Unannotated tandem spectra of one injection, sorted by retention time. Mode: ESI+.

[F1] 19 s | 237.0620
235.118, 49
217.109, 9
207.121, 6
166.060, 7
162.103, 15
154.072, 8
149.072, 6
111.074, 9
110.071, 100
95.058, 5
93.046, 6
82.052, 7

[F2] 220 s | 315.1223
150.066, 10
149.059, 100
149.011, 5
132.101, 18
106.036, 5
105.033, 46
86.097, 18

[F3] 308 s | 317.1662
209.029, 5
175.028, 7
157.015, 8
150.065, 10
149.059, 100
149.012, 11
113.058, 5
105.033, 46

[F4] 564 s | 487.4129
487.411, 100
485.396, 22
485.354, 6
267.120, 8
255.123, 6
239.084, 6
223.091, 10
209.077, 20
197.076, 9
195.097, 12
193.081, 8
181.082, 12
179.065, 8
169.086, 7
163.074, 7
137.057, 19
123.081, 8
123.042, 24

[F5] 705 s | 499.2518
309.163, 22
295.150, 23
267.121, 16
255.121, 30
253.103, 18
237.110, 36
223.093, 23
209.078, 26
197.079, 22
195.099, 32
193.082, 17
181.083, 45
179.069, 17
177.089, 19
165.053, 23
137.056, 29
123.042, 100
121.063, 22

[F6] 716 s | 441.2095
439.227, 19
267.121, 26
255.118, 32
251.126, 22
237.146, 21
237.108, 47
235.131, 20
209.079, 45
197.077, 34
195.099, 22
193.085, 22
183.062, 28
181.084, 48
179.104, 20
179.065, 26
137.057, 41
123.041, 100
121.063, 24

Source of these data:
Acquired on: maXis
Run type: blank
Method: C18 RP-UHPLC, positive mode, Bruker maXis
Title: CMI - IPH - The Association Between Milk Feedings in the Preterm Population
